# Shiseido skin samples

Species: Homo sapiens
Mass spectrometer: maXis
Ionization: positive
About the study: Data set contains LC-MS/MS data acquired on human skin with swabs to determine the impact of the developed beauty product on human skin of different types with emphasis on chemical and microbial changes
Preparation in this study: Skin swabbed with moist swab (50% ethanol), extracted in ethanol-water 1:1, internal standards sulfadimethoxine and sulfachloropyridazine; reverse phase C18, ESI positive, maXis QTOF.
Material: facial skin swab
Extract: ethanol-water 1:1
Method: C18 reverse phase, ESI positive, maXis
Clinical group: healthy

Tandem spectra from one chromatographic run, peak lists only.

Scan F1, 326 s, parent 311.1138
268.2635 [100]
291.8886 [39]
228.9055 [31]
261.0629 [19]
293.1490 [12]

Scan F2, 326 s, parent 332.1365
149.0587 [100]
107.0878 [15]
314.8726 [14]
300.1807 [14]
217.0437 [13]
294.9134 [13]
288.2101 [10]
246.9058 [8]
326.8635 [8]
299.2273 [7]
235.0813 [4]

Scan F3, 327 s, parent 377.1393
341.1287 [100]
359.1346 [76]
190.9534 [23]
342.1349 [22]
154.9319 [22]
324.1230 [21]
254.8785 [15]
311.1198 [14]
360.1460 [13]
305.1108 [12]
375.1743 [12]
308.7931 [12]
323.1165 [12]
229.9431 [11]
367.8659 [11]
121.0980 [11]
224.8946 [11]
189.0440 [10]
361.1376 [9]
282.8715 [9]
357.1631 [8]
341.2881 [8]

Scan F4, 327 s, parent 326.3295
226.2128 [100]
246.9588 [30]
248.8548 [30]
289.1543 [28]
282.1636 [22]
308.2923 [22]
249.2514 [18]
284.9904 [18]
308.9123 [18]
291.1938 [13]
307.1615 [12]
301.0899 [8]

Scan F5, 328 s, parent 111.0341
87.0021 [100]
88.0273 [85]
79.0199 [73]
74.9739 [53]
92.9848 [53]

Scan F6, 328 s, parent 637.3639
147.1013 [100]
368.8873 [85]
325.3955 [79]
487.4143 [75]
634.8710 [72]
635.3936 [63]
331.1840 [62]
103.0781 [61]
433.7585 [61]
214.1102 [58]
165.1105 [57]
634.3921 [57]
309.8687 [56]
498.8277 [54]
176.0992 [53]
576.9044 [52]
175.0724 [52]
373.8754 [52]
257.8808 [51]
458.8198 [51]
623.3568 [51]
456.8217 [49]

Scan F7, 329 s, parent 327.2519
226.2157 [100]
227.2184 [18]
128.0735 [10]
299.2654 [6]
299.1664 [4]
85.0983 [4]
298.9097 [4]
293.2125 [4]
206.1214 [3]
272.8859 [3]
267.0677 [3]
223.1062 [3]
255.1237 [3]
265.0691 [3]
269.9126 [3]
292.8187 [3]
306.8927 [2]
263.0820 [2]
300.2694 [2]
310.8701 [2]
274.9692 [2]
309.0468 [2]

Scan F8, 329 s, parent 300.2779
282.2766 [100]
283.2844 [14]
264.2679 [9]
133.0880 [4]
95.0839 [3]
125.1311 [3]
252.2680 [3]
211.2134 [3]
217.0811 [3]
245.0697 [3]
235.0862 [3]
270.9228 [3]
99.0762 [3]
255.1541 [3]
125.0582 [3]
117.9968 [3]
235.8742 [2]
236.9093 [2]
262.2548 [2]
290.7569 [2]
212.1985 [2]

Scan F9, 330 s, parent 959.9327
506.7334 [100]
175.1462 [83]
525.1556 [83]
754.4575 [75]
628.3489 [72]
177.1157 [67]
351.2062 [64]
812.9966 [61]
492.3020 [61]
569.3870 [59]
246.0249 [59]
715.5186 [57]
245.0676 [55]
739.3606 [53]
283.0549 [53]
321.2355 [53]
491.0241 [53]
904.4744 [53]
784.1953 [50]
700.1719 [48]
669.6606 [47]
901.7180 [44]

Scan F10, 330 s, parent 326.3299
225.0606 [100]
163.1159 [78]
267.1512 [58]
126.0293 [57]
87.0775 [48]
324.3633 [44]
119.0867 [40]
310.1753 [40]
213.9251 [35]
324.3342 [31]
263.0786 [30]
221.9319 [28]
117.0462 [12]

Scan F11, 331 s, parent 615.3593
612.9005 [100]
613.4102 [57]
510.4677 [57]
394.3194 [53]
305.8373 [52]
268.2019 [50]
531.4145 [50]
257.1339 [45]
294.8805 [44]
321.3857 [43]
427.7721 [43]
435.2554 [42]
438.7495 [42]
433.3006 [41]
458.8323 [41]
438.3405 [40]
491.1850 [39]
273.1720 [38]
355.1620 [37]
325.8969 [36]
247.1555 [35]
177.1099 [34]

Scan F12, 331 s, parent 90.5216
88.0221 [100]
82.5356 [61]

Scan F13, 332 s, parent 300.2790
282.2786 [100]
283.2804 [31]
266.9492 [19]
264.2650 [16]
263.0780 [15]
245.0958 [14]
193.1205 [12]
263.2453 [12]
266.2473 [12]
104.0650 [12]
203.0540 [12]
281.1418 [11]
239.1213 [11]
293.0283 [11]
200.0916 [10]
265.2580 [10]
252.2718 [9]
213.0335 [3]
199.1053 [3]
282.9289 [3]

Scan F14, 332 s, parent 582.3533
117.0900 [100]
147.0977 [65]
368.8825 [50]
249.1769 [46]
131.1082 [43]
452.9940 [43]
147.1126 [42]
580.8187 [40]
189.1426 [39]
191.1165 [38]
177.1221 [35]
566.8179 [35]
162.1325 [34]
505.3302 [34]
206.1435 [32]
323.2095 [32]
161.1140 [32]
433.2548 [31]
175.1317 [31]
469.1290 [31]
520.9327 [31]
471.2640 [30]

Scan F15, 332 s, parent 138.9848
120.9795 [100]
84.9571 [55]
85.9615 [28]
102.9675 [21]
103.0715 [8]
130.0102 [5]

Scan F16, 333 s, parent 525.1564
369.1942 [100]
147.1042 [96]
161.1184 [87]
523.6541 [64]
273.1725 [63]
205.1220 [61]
263.1480 [60]
189.1148 [58]
253.1539 [58]
428.8477 [58]
302.8835 [55]
85.0628 [54]
347.2056 [54]
233.0535 [54]
130.0355 [49]
135.0987 [46]
498.9674 [46]
143.1032 [45]
389.8538 [45]
509.5258 [41]
456.9354 [41]
408.1382 [40]

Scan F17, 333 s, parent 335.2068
314.1773 [100]
247.0579 [99]
156.0140 [98]
218.9207 [92]
202.1116 [84]
276.0452 [81]
307.1340 [76]
244.0180 [72]
288.8467 [63]
333.2029 [58]
316.8378 [54]
139.0103 [40]
333.1456 [40]

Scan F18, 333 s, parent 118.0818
118.0852 [100]
115.4997 [13]

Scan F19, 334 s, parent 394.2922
156.0755 [100]
335.1869 [52]
300.0721 [36]
288.8505 [32]
374.2346 [28]
111.0657 [26]
373.8976 [26]
290.9522 [25]
306.1555 [24]
235.0816 [24]
385.2523 [24]
95.0818 [22]
237.2173 [20]
359.2488 [20]
304.1372 [19]
355.0963 [19]
263.0758 [19]
211.9374 [18]
110.0686 [17]
330.8748 [17]
285.1259 [15]
354.1670 [15]

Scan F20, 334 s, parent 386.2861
369.2750 [100]
159.0730 [27]
282.2748 [23]
370.2729 [22]
211.2045 [12]
228.2302 [12]
316.8446 [10]
299.9048 [10]
258.1235 [9]
115.0789 [9]
371.2410 [9]
351.2689 [9]
360.9955 [9]
163.0359 [8]
348.9043 [8]
370.0704 [8]
109.1066 [8]
341.3296 [7]
377.1948 [7]
233.8981 [7]
361.9619 [7]
114.0553 [7]

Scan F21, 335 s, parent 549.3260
546.3289 [100]
546.8635 [83]
175.1356 [61]
526.9865 [59]
387.1646 [55]
89.0782 [54]
249.1683 [52]
129.0875 [49]
369.1845 [48]
383.7901 [48]
391.8937 [48]
241.1180 [47]
327.2939 [47]
547.3421 [47]
235.0208 [46]
421.0373 [44]
296.0451 [41]
263.1218 [40]
516.0432 [39]
176.1348 [38]
259.1566 [37]
509.8841 [37]

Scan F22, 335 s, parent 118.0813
101.0001 [100]
101.0567 [74]

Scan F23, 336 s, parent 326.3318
272.8875 [100]
306.8687 [87]
173.1194 [84]
267.1598 [76]
227.0612 [75]
260.0880 [68]
265.2520 [67]
324.1712 [64]
133.0859 [61]
291.1730 [56]
159.1124 [52]
293.1740 [48]
252.8350 [39]
194.9150 [37]

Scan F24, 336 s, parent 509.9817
507.4930 [100]
498.4883 [84]
362.2948 [40]
375.8856 [40]
508.0005 [34]
493.8210 [28]
259.1152 [27]
121.1003 [26]
147.0949 [25]
505.0014 [24]
507.8407 [24]
458.3799 [23]
210.1049 [23]
499.4331 [22]
203.1798 [22]
458.2874 [22]
368.8198 [20]
445.9904 [20]
213.1043 [20]
442.8272 [20]
445.2483 [20]
330.8461 [19]

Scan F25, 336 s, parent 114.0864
114.0889 [100]
114.0537 [29]
113.9629 [22]
113.0726 [15]

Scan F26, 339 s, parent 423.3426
320.2947 [100]
405.1666 [12]
321.3034 [9]
245.8714 [7]
133.0983 [6]
375.9979 [5]
305.1741 [5]
406.2043 [5]
377.2041 [5]
312.2354 [5]
257.0266 [4]
350.8764 [4]
308.9011 [4]
166.0879 [4]
290.8984 [4]
161.0242 [3]
230.9282 [3]
403.3178 [3]
173.1233 [3]
314.8411 [3]
322.2934 [3]
400.8717 [3]

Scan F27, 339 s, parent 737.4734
127.0761 [100]
133.0869 [92]
566.8282 [89]
102.0646 [86]
259.2618 [80]
572.7422 [80]
347.1879 [76]
526.2671 [74]
556.0617 [72]
496.8439 [70]
261.0765 [68]
361.8405 [68]
571.4346 [63]
402.3230 [57]
554.7909 [57]
688.4042 [57]
564.8789 [54]
667.0706 [54]
523.7689 [53]
222.1670 [51]
518.7867 [51]
580.4567 [51]

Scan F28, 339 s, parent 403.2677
274.8733 [100]
401.2154 [95]
331.9134 [69]
399.8715 [66]
341.8971 [63]
293.1899 [56]
306.1739 [53]
386.8535 [53]
96.0767 [51]
368.8695 [50]
305.1817 [49]
245.8657 [45]
358.8502 [44]
289.1448 [42]
288.9134 [34]
301.1557 [34]
201.0247 [16]
341.2948 [16]
319.8654 [15]
385.2758 [14]
329.2036 [13]
375.1577 [8]

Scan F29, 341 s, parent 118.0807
118.0844 [100]
117.9559 [16]

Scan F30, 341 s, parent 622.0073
117.0890 [100]
103.0733 [96]
393.9678 [86]
565.2137 [79]
327.8106 [79]
578.7627 [75]
136.0979 [70]
350.8156 [70]
413.9684 [67]
456.0109 [66]
510.0413 [64]
446.2992 [59]
503.3052 [58]
270.9744 [57]
395.9653 [57]
216.1332 [56]
515.9960 [55]
620.2725 [55]
362.2449 [52]
519.2528 [51]
352.3651 [49]
608.5571 [49]

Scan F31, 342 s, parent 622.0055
540.0077 [100]
620.4139 [88]
155.0997 [57]
619.8867 [53]
89.0568 [52]
179.1289 [48]
103.0746 [43]
450.2557 [43]
209.1391 [42]
295.0223 [39]
619.9143 [38]
274.9398 [37]
477.9951 [37]
509.2830 [36]
175.1338 [36]
413.3649 [36]
489.3033 [36]
558.0118 [36]
545.7762 [34]
619.4753 [34]
148.9651 [33]
207.0522 [33]

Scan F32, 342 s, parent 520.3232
507.5053 [100]
498.4908 [88]
184.0724 [62]
104.1072 [48]
507.9957 [46]
157.1210 [43]
432.2528 [43]
427.4454 [32]
451.4939 [29]
218.0960 [28]
320.8431 [28]
504.9732 [27]
433.4892 [26]
349.1590 [25]
175.1359 [24]
364.3619 [24]
215.1650 [22]
421.2607 [22]
264.8465 [21]
518.3040 [21]
362.2345 [20]
457.7805 [20]

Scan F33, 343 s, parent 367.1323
287.1851 [100]
305.1988 [75]
349.1351 [39]
259.1515 [30]
261.1721 [30]
279.1847 [29]
269.1807 [26]
319.0458 [19]
365.1385 [19]
306.1990 [18]
305.2661 [18]
241.1649 [17]
277.2137 [17]
365.3456 [15]
352.7906 [15]
121.0998 [15]
198.9560 [15]
253.1965 [14]
280.9217 [14]
308.1378 [14]
309.2811 [14]
344.8786 [14]

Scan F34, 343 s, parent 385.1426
287.1903 [100]
367.1455 [89]
305.2014 [71]
261.1730 [43]
243.1623 [40]
368.1530 [28]
369.1488 [28]
349.1350 [26]
225.1514 [24]
260.1608 [18]
280.1826 [18]
373.9673 [15]
277.1638 [15]
305.2413 [13]
269.1760 [12]
233.0673 [12]
285.1795 [12]
288.1920 [11]
244.1696 [11]
279.1983 [11]
99.0418 [10]
306.2743 [10]

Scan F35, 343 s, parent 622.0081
103.0756 [100]
177.1043 [71]
527.7930 [68]
367.1442 [66]
604.4436 [61]
413.9746 [56]
89.0561 [54]
446.1828 [53]
306.8544 [52]
539.9977 [51]
390.7925 [50]
311.9457 [50]
514.3228 [47]
619.5150 [47]
147.0936 [46]
274.9302 [45]
279.1961 [44]
271.1286 [43]
323.1608 [42]
349.9604 [42]
149.1006 [42]
371.0262 [42]

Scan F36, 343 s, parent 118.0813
118.0853 [100]
118.0344 [12]

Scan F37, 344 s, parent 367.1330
305.1962 [100]
287.1877 [79]
261.1702 [58]
243.1623 [40]
349.1285 [39]
259.1546 [32]
288.1902 [22]
241.1451 [21]
279.1807 [17]
225.1523 [16]
277.1633 [16]
350.1366 [15]
99.1169 [14]
269.1759 [14]
365.2089 [13]
323.2126 [11]
289.2175 [10]
307.1985 [10]
195.0993 [10]
244.1615 [10]
286.3181 [9]
224.1332 [9]

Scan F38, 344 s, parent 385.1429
367.1457 [100]
287.1901 [60]
349.1349 [27]
305.1972 [19]
368.1465 [15]
241.1457 [14]
269.1801 [13]
243.1593 [11]
244.1667 [10]
225.1523 [9]
262.1902 [8]
323.2118 [7]
242.1487 [7]
288.1938 [7]
369.1461 [6]
369.1765 [6]
306.2132 [5]
261.1730 [5]
277.2247 [5]
270.1819 [5]
376.1462 [4]
350.9939 [4]

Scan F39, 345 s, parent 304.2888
91.0518 [100]
277.1465 [48]
184.0901 [45]
95.0823 [43]
212.2383 [38]
288.2094 [33]
285.1508 [19]

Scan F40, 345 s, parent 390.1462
385.1532 [100]
367.1433 [97]
261.1723 [62]
388.1605 [59]
259.1590 [36]
309.1940 [30]
288.1938 [30]
305.1932 [29]
277.0039 [27]
370.1624 [26]
387.1604 [26]
267.1243 [25]
386.1404 [24]
377.1511 [23]
349.4042 [22]
385.6510 [22]
207.1703 [21]
369.1406 [21]
203.0571 [21]
371.1281 [19]
287.1868 [19]
377.6515 [19]

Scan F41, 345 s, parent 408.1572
385.1559 [100]
367.1478 [74]
287.1899 [38]
368.1511 [21]
303.1570 [20]
305.2038 [18]
349.1255 [14]
399.6946 [10]
161.1224 [9]
259.1547 [9]
261.1706 [9]
241.1521 [9]
369.1248 [9]
281.1229 [8]
386.1557 [8]
243.1620 [8]
124.1194 [7]
239.1064 [7]
351.1333 [7]
269.2008 [7]
369.1500 [7]
350.1479 [6]

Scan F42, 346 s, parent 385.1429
367.1460 [100]
287.1901 [25]
243.1635 [16]
305.1945 [16]
349.1353 [13]
279.1852 [9]
225.1540 [8]
368.1481 [8]
323.2101 [7]
269.1836 [7]
261.1738 [5]
369.1413 [5]
259.1556 [3]
367.2114 [3]
350.1345 [3]
370.1528 [3]
226.1525 [3]
367.0743 [3]
242.1489 [2]
241.1483 [2]
261.2997 [2]
108.0880 [2]

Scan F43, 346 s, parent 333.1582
253.2111 [100]
254.2151 [19]
324.1696 [4]
255.2142 [4]
261.1389 [3]
137.1271 [3]
331.2602 [3]
199.1468 [3]
227.1251 [3]
253.0823 [2]
254.7607 [2]
331.3039 [2]

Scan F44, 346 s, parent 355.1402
142.9363 [100]
314.1734 [32]
344.1820 [30]
226.2176 [16]
353.2231 [16]
353.2039 [16]
261.0957 [15]
202.9335 [14]
251.8630 [12]
252.7954 [12]
250.9397 [7]
296.9193 [3]

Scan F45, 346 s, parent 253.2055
141.1349 [100]
175.1457 [94]
127.1161 [71]
216.9490 [63]
237.2264 [62]

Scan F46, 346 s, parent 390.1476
367.1458 [100]
385.1581 [87]
305.2007 [39]
368.1500 [38]
376.1354 [27]
298.2534 [19]
299.8279 [18]
269.1711 [17]
225.0764 [17]
379.1362 [17]
370.8900 [16]
387.2532 [15]
345.1585 [15]
98.9731 [15]
388.3365 [14]
388.1632 [13]
371.1361 [12]
263.1519 [12]
292.1863 [12]
227.1285 [12]
369.1791 [12]
291.1767 [11]

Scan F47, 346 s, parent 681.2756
679.4166 [100]
355.1520 [52]
407.1311 [26]
679.2835 [21]
491.3155 [20]
389.1287 [20]
487.0997 [17]
621.3377 [16]
507.1201 [15]
617.3718 [13]
189.1274 [13]
469.0793 [13]
383.1552 [11]
405.1538 [11]
599.3740 [11]
213.2193 [10]
509.1092 [10]
256.8994 [9]
489.1115 [9]
579.3524 [9]
602.1458 [9]
630.3337 [9]

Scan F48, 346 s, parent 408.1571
367.1441 [100]
385.1557 [82]
269.1787 [32]
287.1884 [28]
243.1645 [27]
189.0411 [18]
368.1466 [18]
305.2006 [18]
288.1927 [17]
386.1581 [17]
304.1620 [16]
323.2047 [15]
387.1443 [14]
241.1487 [13]
277.1718 [12]
349.1352 [11]
225.1515 [11]
405.9031 [10]
306.1941 [10]
242.1108 [9]
303.1670 [9]
321.1699 [9]

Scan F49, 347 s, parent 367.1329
305.2015 [100]
287.1931 [98]
243.1606 [55]
261.1764 [40]
269.1896 [32]
349.1370 [26]
225.1470 [24]
277.1635 [20]
365.3529 [18]
323.2080 [17]
320.2931 [16]
351.1379 [13]
241.1423 [12]
210.8881 [12]
249.1036 [12]
288.1902 [12]
362.0629 [12]
289.2134 [11]
365.2094 [11]
197.1463 [11]
165.0378 [11]
324.1572 [10]

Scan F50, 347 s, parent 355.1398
217.1322 [100]
327.2354 [85]
338.2751 [78]
142.9524 [73]
228.8993 [58]
161.0449 [56]
254.2600 [56]
282.2778 [52]
353.3752 [22]
352.7400 [16]
96.9959 [15]

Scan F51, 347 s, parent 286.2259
104.0686 [100]
105.0694 [19]
268.2206 [15]
251.2006 [15]
113.0617 [13]
226.2211 [8]
284.3317 [8]

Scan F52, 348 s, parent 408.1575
385.1489 [100]
367.1422 [78]
303.1628 [36]
241.1510 [30]
287.1879 [24]
321.1707 [24]
352.8706 [21]
370.1451 [21]
223.1326 [20]
205.1190 [18]
368.1387 [18]
383.2141 [18]
306.2023 [17]
169.0311 [16]
305.2021 [16]
401.1274 [15]
315.1944 [15]
261.1722 [15]
313.3542 [14]
131.1033 [14]
386.1594 [13]
279.1770 [13]

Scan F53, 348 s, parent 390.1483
385.1583 [100]
367.1448 [52]
231.0505 [27]
305.2021 [27]
287.1960 [26]
297.2982 [24]
387.1423 [23]
376.6571 [22]
192.8902 [22]
388.3672 [22]
261.1698 [21]
147.1192 [18]
367.1942 [18]
378.6512 [18]
386.1669 [17]
368.1497 [17]
244.1436 [16]
329.2018 [16]
149.0217 [16]
344.8806 [16]
303.0662 [16]
331.2182 [16]

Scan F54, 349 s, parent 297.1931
295.2426 [100]
239.2462 [56]
197.1659 [53]
185.0435 [44]
177.1262 [42]
293.7644 [11]
231.1017 [11]
264.8907 [9]

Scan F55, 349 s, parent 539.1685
351.3369 [100]
289.1588 [80]
177.1073 [77]
391.6897 [76]
449.2476 [59]
480.2148 [58]
523.2395 [54]
264.1201 [52]
212.8820 [48]
519.0102 [46]
536.3452 [45]
173.1197 [44]
395.2449 [43]
405.2621 [43]
523.1066 [42]
281.2010 [40]
295.1879 [38]
395.3463 [37]
196.0998 [36]
518.2991 [35]
495.8224 [35]
537.3743 [35]

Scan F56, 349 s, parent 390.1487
287.1867 [100]
367.1447 [58]
305.1896 [54]
121.1083 [37]
369.3860 [37]
385.1649 [34]
369.1461 [34]
201.0807 [32]
314.8573 [32]
311.1717 [30]
243.1586 [30]
241.1463 [28]
292.8138 [28]
372.1195 [28]
247.1580 [26]
253.9087 [25]
372.8361 [25]
373.1418 [25]
325.1623 [25]
265.1615 [25]
371.1683 [24]
118.0878 [23]

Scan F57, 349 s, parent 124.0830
124.0832 [100]
124.0493 [26]

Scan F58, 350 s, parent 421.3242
363.3311 [100]
296.2926 [47]
126.0518 [33]
405.1602 [33]
318.2816 [23]
364.3375 [22]
318.3183 [13]
419.2697 [13]
319.2797 [12]
297.2953 [12]
405.4382 [10]
387.0096 [10]
393.1532 [10]
309.0347 [10]
121.0366 [10]
411.0231 [9]
346.8020 [9]
135.0776 [9]
296.3245 [9]
361.1016 [8]
365.3332 [8]
409.1577 [7]

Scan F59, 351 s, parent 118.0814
118.0848 [100]
117.9604 [18]
118.0424 [7]

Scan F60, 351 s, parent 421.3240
318.2758 [100]
363.3289 [96]
405.1641 [94]
296.2931 [75]
126.0491 [27]
351.1273 [27]
364.3260 [22]
295.8640 [22]
320.2878 [19]
411.0708 [19]
298.2929 [19]
295.0602 [17]
408.8488 [17]
332.8873 [17]
122.0518 [17]
387.1487 [16]
237.1130 [15]
383.4074 [15]
403.2169 [15]
125.0939 [15]
365.1968 [14]
418.8695 [14]

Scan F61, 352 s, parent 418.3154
363.3367 [100]
374.9848 [74]
305.8322 [71]
247.1381 [70]
315.1802 [64]
291.1573 [64]
363.9821 [61]
305.8767 [56]
399.0001 [56]
341.3946 [52]
348.9002 [51]
411.3260 [51]
413.7535 [51]
296.8382 [48]
327.1367 [48]
189.1258 [48]
390.8947 [48]
270.0056 [47]
99.9820 [45]
407.9421 [42]
317.1411 [41]
373.2691 [41]

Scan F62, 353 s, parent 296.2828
130.9930 [100]
283.0820 [87]
256.0636 [81]
180.1512 [79]
173.1299 [70]
284.1072 [70]
271.9172 [68]
241.1213 [50]
135.0746 [46]
249.1128 [13]

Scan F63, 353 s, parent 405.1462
387.1536 [100]
369.1436 [70]
350.8603 [52]
113.0957 [46]
232.1290 [45]
273.8487 [38]
247.0867 [37]
260.1254 [34]
243.0945 [34]
395.7255 [33]
186.1205 [30]
385.9073 [30]
280.0229 [29]
264.8195 [27]
351.1337 [27]
351.1643 [27]
397.6755 [26]
280.2405 [25]
370.1382 [25]
295.9692 [24]
334.8547 [22]
388.8879 [22]
